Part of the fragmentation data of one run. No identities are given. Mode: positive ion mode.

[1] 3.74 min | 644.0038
mz,intensity
644.0107,100
443.1621,11
641.3538,11
500.0241,10
584.0228,9
453.4989,9
313.2013,8
570.0400,8
487.5494,8
624.0162,8
569.6896,8
400.7955,7
446.4730,7
319.1936,7
437.9104,7
578.8307,7
152.9482,7
337.0310,7
337.1269,7
477.7219,7
579.8188,7
282.0460,6
153.0885,6
255.0884,6
398.2022,6
605.3903,6
639.0406,6
373.1047,6

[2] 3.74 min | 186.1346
mz,intensity
163.1142,100
145.1051,32
167.1025,17
75.0268,15
172.0114,13
181.9505,12
164.1229,12
180.0143,11
116.9983,11
143.0137,11
179.9590,10
115.9585,9
153.0192,9
168.1251,8
159.0017,8
159.9664,8
161.9650,8
181.1205,8
177.0051,7
182.1250,6
77.0050,6
95.0517,6
121.0597,6
163.0038,6
181.0067,6
182.9854,6
84.9606,5

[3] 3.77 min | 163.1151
mz,intensity
137.0554,100
149.0647,57
107.0149,41
145.0983,38
149.0354,36
110.0128,33
127.0055,33
127.0941,29
134.9761,28
119.0452,24
152.9872,24
121.9489,22

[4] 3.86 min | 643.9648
mz,intensity
640.8956,100
624.0300,97
574.3058,94
325.9282,91
323.0126,83
507.1482,83
572.4324,83
586.4603,83
402.4262,80
133.0851,77
279.0620,77
588.1906,77
196.0563,74
520.4462,74
557.0186,71
444.0420,69
248.9374,66
259.0850,66
262.9536,63
320.1261,63
504.9228,63
539.7167,63
157.0275,60
158.0947,60
237.0672,60
268.9684,60
390.7719,60
570.7230,60

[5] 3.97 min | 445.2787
mz,intensity
445.2740,100
381.9121,16
377.3821,15
404.9817,15
263.9887,14
212.9484,12
100.9932,11
180.0549,11
254.0165,11
99.0750,10
245.8328,10
285.0215,10
149.0217,9
269.9165,9
325.6559,9
168.8602,9
247.1312,9
370.8937,9
397.8556,9
292.9580,8
397.0116,8
434.0316,8
138.9881,8
368.1559,8
383.0574,8
357.9384,8
391.2217,8
225.8472,7

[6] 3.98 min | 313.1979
mz,intensity
313.1978,100
149.0601,53
277.1644,8
174.9033,7
279.2515,7
97.0847,6
230.8908,6
239.9143,6
200.8932,6
202.9572,6
265.0310,6
124.0890,6
192.0651,5
231.0541,5
105.0323,5
266.8884,5
271.1520,5
163.1496,5
259.1657,5
273.1092,5
108.0583,4
264.0847,4
254.9865,4

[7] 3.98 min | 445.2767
mz,intensity
445.2740,100
343.9992,10
415.9867,10
159.9924,10
349.8511,9
204.9512,8
279.9450,8
230.0076,7
273.0666,7
316.8480,7
269.8684,6
422.5088,6
124.9915,6
162.0028,6
418.2227,6
381.1130,5
388.9788,5

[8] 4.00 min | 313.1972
mz,intensity
313.2005,100
149.0607,72
269.9566,9
296.2188,9
212.0732,8
306.9173,8
277.0858,8
260.9753,7
275.1117,7
303.0393,7
147.1185,7
296.0268,7
167.8894,6
203.8744,6
223.9608,6
242.9647,6
258.9922,6
244.9820,6
254.9358,6
165.0895,6
254.0359,6
296.8818,6
105.0319,5
215.0383,5
257.1114,5
311.2060,5
124.1191,5
188.0691,5

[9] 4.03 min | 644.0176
mz,intensity
644.0093,100
397.0453,16
422.5154,14
407.9500,11
373.8504,10
631.6292,10
640.5474,10
622.0291,10
467.9688,9
554.1012,9
563.0161,9
503.8706,9
343.0509,9
538.9539,9
631.8635,9
323.0378,9
217.0680,8
485.8979,8
539.7982,8
570.9827,8
547.8477,8
570.9098,8
490.7314,8
490.9846,8
277.9387,7
484.9513,7
536.4371,7
572.1415,7

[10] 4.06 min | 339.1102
mz,intensity
337.1043,100
337.0279,11
84.9616,8
337.1516,8
276.1852,7
145.0626,6
150.0644,6
298.2618,6
251.1759,5
222.1221,5
261.2097,5
337.0603,5
322.2728,5
163.0073,4
262.9042,4
332.9147,4
231.1739,4
201.0131,4

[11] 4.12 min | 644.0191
mz,intensity
162.9235,100
149.0290,95
326.2102,95
602.0289,89
636.5190,89
482.8069,86
308.0072,84
99.9856,78
382.8727,78
471.9888,78
474.7362,78
484.2339,78
616.1637,78
600.9739,76
250.9433,70
309.0579,70
413.1423,70
492.7759,70
397.0219,68
140.9802,65
173.1263,65
224.8759,65
273.1745,65
466.4751,65
641.3183,65
198.9198,62
215.0319,62
446.9939,62

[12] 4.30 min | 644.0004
mz,intensity
535.9771,100
598.8506,97
337.1095,94
579.8691,94
497.9412,88
596.9394,88
602.0187,88
353.0531,85
191.9627,82
444.9874,79
555.2646,79
580.0468,79
391.2171,76
596.0728,76
116.0892,73
378.8420,73
538.9528,73
595.0730,73
567.6794,70
619.9222,70
504.0567,67
543.5505,67
634.8652,67
271.9612,64
297.0399,64
321.0510,64
393.8925,64
593.0202,64

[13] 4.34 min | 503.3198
mz,intensity
503.3207,100
483.0835,16
434.9949,13
478.0173,11
432.8600,11
335.6721,10
419.8364,10
458.1084,10
481.0372,9
154.0239,9
466.8820,9
466.9638,8
469.2797,8
252.9062,8
282.8423,8
99.9815,7
413.9646,7
125.1323,7
212.9968,7
379.0402,7
174.9370,7
258.9634,7
446.2525,7
465.0744,7
175.1471,6
117.9963,6
321.0211,6
355.2137,6

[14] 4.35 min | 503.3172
mz,intensity
503.3172,100
419.9810,12
436.0650,10
466.9597,9
480.0281,9
500.1689,9
255.0246,8
207.0800,8
381.0257,8
188.9696,8
271.0907,8
460.9870,8
196.9933,7
233.1738,7
501.5071,7
103.0387,7
391.0100,7
359.2490,7
277.9972,6
423.9475,6
432.8815,6
499.0040,6
242.8134,6
407.0292,6
412.8759,6
453.0757,6
482.1299,6
251.9424,6

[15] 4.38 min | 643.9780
mz,intensity
398.9424,100
337.1033,97
435.5019,92
520.0159,92
581.7845,89
80.0541,86
624.0403,83
641.5024,81
358.8954,78
514.0076,78
514.9387,78
212.1358,75
545.8116,75
198.9912,72
598.9459,72
604.0712,72
267.9081,69
623.9846,69
348.0447,67
374.0537,67
478.8694,67
584.4512,67
207.0095,64
317.9971,64
378.2213,64
472.8033,64
501.5551,64
528.0082,64

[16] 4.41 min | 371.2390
mz,intensity
371.2438,100
349.0071,21
358.0090,19
335.0802,11
360.0138,10
245.9353,10
176.1214,10
359.0112,9
154.9311,9
267.9404,9
368.9955,8
350.0076,8
216.9090,8
288.1611,8
349.9637,8
350.9363,8
191.9581,7
337.1927,7
120.0129,7
247.9325,7
292.9234,7
324.9782,7
355.2403,7
254.9298,7
328.9890,7
342.1801,7
219.2083,6
250.9401,6

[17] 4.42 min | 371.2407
mz,intensity
371.2413,100
360.0090,18
308.0825,12
349.0213,10
279.0936,9
287.1533,9
245.9370,9
180.9943,8
339.0052,8
350.0131,8
245.1043,8
365.0671,8
322.1212,7
175.1254,7
296.9604,7
311.9264,7
325.1591,7
355.0038,7
278.9529,6
271.9297,6
276.9805,6
317.9933,6
252.8806,6
310.9994,6
350.0647,6
364.9550,6
232.9356,6
331.0386,6

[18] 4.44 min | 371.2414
mz,intensity
371.2399,100
349.0110,14
360.0074,13
329.9645,10
339.0042,10
190.0448,10
308.0186,10
348.6704,10
274.9664,9
357.4060,9
334.0219,8
215.1825,8
243.9364,8
351.0272,8
235.1259,7
316.1246,7
325.9926,7
339.7373,7
154.9454,7
363.2491,7
165.9648,7
183.1310,7
337.2415,7
165.0236,6
263.0692,6
279.1047,6
312.8525,6
348.0047,6

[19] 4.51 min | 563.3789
mz,intensity
196.8901,100
198.0085,97
229.1286,92
281.0646,92
254.9469,84
388.0859,84
423.1310,79
245.0957,71
475.3856,71
493.9941,71
137.0586,68
561.2792,68
152.8902,66
197.0152,63
270.1841,63
404.0354,63
409.2763,63
412.8613,63
459.1964,63
483.9414,63
524.2691,63
356.0584,61
499.7850,58
514.4308,58
539.0228,58
158.9574,55
240.9194,55
317.0047,55

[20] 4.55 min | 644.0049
mz,intensity
644.0063,100
557.5145,12
557.2429,10
257.0174,9
640.3063,9
495.0028,9
515.8655,9
520.0076,9
640.0298,9
229.9948,9
330.9850,9
308.9256,8
282.9887,8
374.9162,8
548.9139,8
628.8845,8
268.8715,7
272.9020,7
506.4772,7
630.3317,7
642.0077,7
588.0259,7
438.8492,7
552.9557,7
302.8991,6
531.0390,6
553.2610,6
606.9783,6

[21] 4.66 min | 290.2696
mz,intensity
290.2723,100
242.2466,16
111.1176,13
242.0897,11
224.8782,9
144.0145,9
242.1379,9
243.2433,8
237.1744,8
288.2486,7
184.9502,6
280.9881,6
90.9739,6
242.9130,6
264.9458,5
88.0681,5
194.9296,5
240.8276,5

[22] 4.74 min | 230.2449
mz,intensity
230.2471,100
124.9904,14
212.2364,12
131.0851,9
167.0040,9
149.0115,7
177.0057,7
228.0667,7
153.9566,7
213.2428,7
116.9933,6
208.8533,6
179.9985,6
211.0973,6
197.0105,6
205.9733,6
157.0297,5
175.0263,5
186.0929,5

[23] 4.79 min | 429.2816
mz,intensity
429.2855,100
408.4171,14
272.0947,11
426.9781,11
371.9612,10
138.9166,9
366.3904,9
345.9805,9
378.1410,9
154.9958,9
154.9334,8
331.8918,8
375.0448,8
423.8771,8
168.8604,8
215.0206,8
224.9591,8
371.8519,8
159.0812,7
258.9749,7
382.9533,7
427.2484,7
84.9585,7
138.9925,7
298.8921,7
309.1866,7
370.0292,7
378.9639,7

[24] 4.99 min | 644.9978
mz,intensity
623.0455,100
321.8467,77
541.8090,75
114.1024,72
234.0199,72
289.0551,72
293.0181,70
303.7004,70
531.0301,70
598.8146,70
191.9180,67
205.0070,65
410.8969,65
454.1929,65
611.0067,65
495.2088,62
543.5817,62
231.0295,60
359.0628,60
575.2050,60
309.0913,57
609.6127,57
643.3638,57
317.0652,55
505.9850,55
474.7691,52
278.0996,50
467.1025,50

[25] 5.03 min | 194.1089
mz,intensity
167.0718,100
135.0442,90
149.0601,67
95.0518,40
183.0947,36
160.0930,31
163.9560,31
169.0727,31
151.1990,26
188.9146,22

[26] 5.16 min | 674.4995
mz,intensity
674.4978,100
657.4819,69
332.2792,56
133.0699,54
583.1591,54
652.3798,54
332.9196,50
660.4879,47
586.0256,43
157.0109,41
552.5624,40
131.0574,38
218.9647,38
481.0057,37
538.5197,37
201.9502,35
395.9000,35
536.2557,35
461.0117,34
412.9881,32
542.9767,32
391.9184,29
117.0909,28
332.8187,28
130.0607,26
230.9716,26
242.0796,26
388.0567,26

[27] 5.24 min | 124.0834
mz,intensity
108.0412,100
97.9868,90
102.9560,80
79.0540,70
84.9589,70
90.9470,57

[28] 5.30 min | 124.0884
mz,intensity
124.0863,100
83.0583,18
84.9609,8
115.9625,6
102.9576,5

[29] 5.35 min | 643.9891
mz,intensity
641.0057,100
610.9150,86
390.9648,68
555.9703,66
470.8001,62
530.2164,62
531.0272,58
478.8501,56
514.3982,56
326.9729,54
243.9799,52
535.0039,52
602.0318,52
317.0579,50
283.7435,48
298.0933,48
339.2172,44
373.2227,44
415.1327,44
580.0237,44
141.0001,42
381.1291,42
133.9901,40
303.0074,40
385.8665,38
482.8249,38
533.9175,38
256.9431,36

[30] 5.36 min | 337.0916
mz,intensity
270.9169,100
316.0330,95
274.9728,88
205.8512,81
157.0224,64
252.9678,64
273.8990,64
276.1570,64
293.0770,57
269.2100,52
293.9917,52
129.0677,50
214.1127,50
331.2163,50
277.9790,48
233.1102,45
311.9987,45
99.9858,43
246.9592,43

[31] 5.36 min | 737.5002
mz,intensity
737.5029,100
184.0738,16
715.0618,10
735.5722,10
531.4948,9
566.2093,9
86.0941,8
662.4767,8
708.5378,8
245.9344,7
532.0468,7
699.1284,7
577.0828,6
651.0958,6
735.4818,6
373.1784,6
528.6816,6
555.2431,6
172.0836,6
269.9381,6
654.9965,6
193.0075,6
206.0113,6
236.9913,6
516.7253,6
524.9415,6
568.8672,6
689.0789,6

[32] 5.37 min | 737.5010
mz,intensity
737.4997,100
491.7661,6
679.2875,5
640.5773,5
691.5770,4
330.0358,4
262.8587,4
158.9450,4
694.0372,4
80.9468,3
611.1614,3
734.5367,3
465.3989,3
474.0266,3
734.8557,3
254.1154,3
274.9323,3
329.8730,3
381.2943,3
400.8822,3
582.0809,3
584.0054,3
466.8846,3
340.8983,3
574.1086,3
687.7074,3
184.0764,3
306.9212,3

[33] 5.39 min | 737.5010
mz,intensity
737.5039,100
184.0725,5
117.0912,3
728.1212,3
193.9662,2
284.8819,2
633.1707,2
212.9352,2
713.9988,2
199.1763,2
618.7990,2
304.2579,2
674.7451,2
495.8231,2
360.4193,2
252.9145,2
734.5594,2
693.1603,2
407.0517,2
591.1910,2
638.3051,2
710.5505,2
120.0794,1
518.8226,1
662.2075,1
587.2557,1
331.0501,1
357.1890,1

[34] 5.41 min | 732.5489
mz,intensity
732.5452,100
184.0724,94
372.1876,47
349.2615,42
690.8977,36
671.9773,31
702.8994,31
412.8817,30
117.0866,29
285.0348,29
622.4460,29
695.0123,29
175.1354,28
388.0259,26
583.2534,26
648.9843,26
351.1321,25
407.3048,25
493.0326,25
630.3772,24
234.1745,23
715.5001,23
291.2155,22
316.9733,22
624.0023,22
657.0307,22
671.0341,22
722.7216,22

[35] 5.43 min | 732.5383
mz,intensity
175.1322,100
233.1792,74
294.9926,70
541.7596,50
177.1317,47
373.2369,47
308.9931,45
117.0934,42
389.2517,42
408.4973,42
607.0383,42
126.9667,41
408.8354,41
715.5361,41
185.0774,38
231.0426,36
523.0898,36
491.1802,35
495.2499,35
586.5903,35
657.5482,35
697.7609,35
268.9124,33
365.0402,33
253.9268,32
619.9216,32
247.0825,30
397.1922,30

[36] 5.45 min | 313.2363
mz,intensity
313.2326,100
149.0588,36
311.1852,17
279.9728,13
268.1054,8
192.0324,7
285.9435,7
202.0379,7
290.9630,7
257.1232,7
269.1376,7
295.2214,7
207.1379,6
105.0322,6
230.8808,6
281.2443,6
159.0089,6
245.0659,6
245.1111,6
281.0851,6
301.9035,6
97.1000,6
255.0511,6
267.0576,5
293.2088,5
282.2683,5
291.2622,5
204.8844,4

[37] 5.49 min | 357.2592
mz,intensity
357.2602,100
288.9290,16
245.1621,10
327.3675,10
335.9064,8
350.2931,7
318.9933,6
123.1129,6
314.0441,6
339.2197,6
144.0557,6
237.9519,6
261.0897,6
316.9837,6
340.2361,6
107.0630,6
287.8933,6
287.9230,6
288.9575,6
289.0575,6
348.9270,5
176.9413,5
230.8676,5
236.9254,5
319.3917,5
232.9408,5
305.1072,5
152.9481,4

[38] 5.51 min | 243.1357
mz,intensity
243.1367,100
219.0568,6
219.0346,6
183.1232,5
172.9641,5
85.0995,5
112.0461,4
200.9309,4
179.1250,4
179.9930,4
235.0471,3
97.0973,3
98.9876,3
196.9451,3

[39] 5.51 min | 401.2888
mz,intensity
401.2884,100
357.8523,13
298.6878,11
357.8920,11
116.0020,10
371.7038,10
101.9843,9
356.0107,9
387.0119,9
149.9878,9
137.0973,9
337.2285,9
328.0296,8
366.9997,8
80.0242,8
342.2089,8
214.7642,7
215.0117,7
385.9757,7
399.0771,7
336.1516,7
306.9751,6
399.2404,6
121.9495,6
392.7060,6
379.0830,5

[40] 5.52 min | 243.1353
mz,intensity
243.1335,100
173.0795,8
222.0965,8
185.0538,8
229.0858,6
183.1328,6
207.1401,6
136.9969,5
163.0797,5
236.9508,5
112.0499,5
177.0188,5
182.9765,5

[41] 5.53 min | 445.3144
mz,intensity
445.3148,100
443.3315,14
437.1945,11
358.1647,9
425.0138,9
131.0827,8
321.0816,7
268.8950,7
433.5035,7
153.0611,6
428.1246,6
443.2889,6
310.9767,6
442.1715,6
236.9948,5
116.0712,5
142.9413,5
283.1539,5
297.8767,5
306.0486,5
313.2339,5
353.2268,5
267.9652,5
423.0279,5
95.0087,4
359.2444,4
442.2036,4
281.1658,4

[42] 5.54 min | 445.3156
mz,intensity
445.3127,100
443.3451,13
410.0783,10
136.0082,7
433.8998,7
437.1768,7
306.1278,7
175.9094,6
344.2043,6
392.0035,6
285.2511,6
347.4237,6
417.1767,6
419.8565,6
431.0174,6
276.9957,5
374.9464,5
378.2451,5
380.8828,5
412.0802,5
416.8495,5
426.9112,5
443.3069,5
341.2251,5
192.0357,4
230.0289,4
376.9815,4
402.1295,4

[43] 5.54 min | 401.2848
mz,intensity
401.2869,100
115.9611,10
251.1612,10
346.9847,10
377.2543,9
177.0254,9
334.9137,9
382.0119,8
399.0526,8
149.9480,8
311.7777,8
249.0269,7
332.9317,7
285.9686,7
393.0591,7
164.9366,6
277.0560,6
338.2041,6
188.9651,6
203.0548,6
337.0573,6
369.0832,6
314.9623,5
242.9518,5
399.3000,5
123.9990,4
219.1729,4
353.1690,4

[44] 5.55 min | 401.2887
mz,intensity
401.2921,100
399.3092,8
336.1176,7
134.9240,6
281.9835,6
227.9115,5
205.8829,5
256.0613,5
355.0220,5
301.9446,5
326.9024,5
399.2409,5
389.4790,4
192.9166,4
264.9837,4
332.9381,4
216.0922,4
353.0371,4
376.8039,4
263.9199,4
362.2260,4
155.0617,3
279.1476,3
375.0245,3
165.0912,3
177.0213,3
260.8988,3
399.1387,3

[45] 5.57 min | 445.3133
mz,intensity
445.3122,100
194.0508,11
339.2376,11
443.3321,11
340.8995,10
312.9712,10
403.4966,10
405.0376,10
377.4504,9
114.0292,9
174.0282,9
366.7908,9
383.2100,9
219.0446,8
288.1331,8
431.9782,8
147.0590,8
173.0531,8
273.0074,7
390.8698,7
324.9493,7
392.9916,7
251.8644,6
280.9690,6
304.2714,6
319.0773,6
408.1309,6
111.0772,6

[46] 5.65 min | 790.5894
mz,intensity
790.5864,100
184.0769,96
787.6876,88
285.0820,73
101.0943,67
175.1352,65
692.9545,65
760.6903,62
562.9811,60
765.3107,58
743.0005,50
788.7320,50
332.8629,48
403.8492,46
489.0180,46
553.0330,46
688.0644,44
339.2165,42
589.1328,42
248.0236,40
516.9269,40
768.0082,40
596.2262,37
680.7604,37
716.0142,37
752.0683,37
788.5909,37
337.0186,35

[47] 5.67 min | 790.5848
mz,intensity
790.5916,100
117.0884,64
534.1514,47
551.0629,47
683.8943,47
470.5242,44
200.9938,41
608.5909,39
303.9528,37
99.0811,35
143.1182,35
717.4783,35
627.2485,33
291.1217,32
418.3167,31
656.6678,31
614.8652,29
380.1081,28
724.4008,28
479.4730,27
591.2676,27
688.9312,27
773.5626,27
184.0704,25
214.9615,25
463.2061,25
599.0342,25
639.6285,25

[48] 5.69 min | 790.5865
mz,intensity
790.5923,100
184.0714,48
764.0477,38
700.9938,37
487.9776,34
184.1250,31
510.9538,29
732.0253,29
233.1735,28
621.9351,28
355.0459,27
485.3211,27
644.8047,27
496.5469,26
603.9689,26
617.8501,26
600.5584,24
640.2769,24
729.9331,24
741.8190,24
788.3116,24
338.8789,23
417.8918,23
436.9168,23
463.7818,23
753.1348,23
787.2149,23
169.0291,22

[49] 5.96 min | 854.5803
mz,intensity
854.5848,100
853.0388,22
282.2842,19
272.8522,15
643.0480,15
750.1205,15
179.0118,14
224.9454,12
475.2593,12
558.9807,12
577.3747,12
831.0467,12
374.1420,11
407.8783,11
669.0248,11
169.0336,11
241.9987,11
323.9611,11
218.9003,10
298.0287,10
304.9292,10
582.8172,10
688.9771,10
851.0232,10
603.9061,10
622.0615,10
741.2418,10
783.0648,10

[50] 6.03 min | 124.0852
mz,intensity
124.0867,100
113.9651,15
102.9701,6
114.9669,5
84.9594,4

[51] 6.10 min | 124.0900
mz,intensity
124.0861,100
114.9668,8

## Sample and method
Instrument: impact
Sample: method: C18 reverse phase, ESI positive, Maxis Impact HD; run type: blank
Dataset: Malawi Legume Study
Keywords: Stool, metabolomics
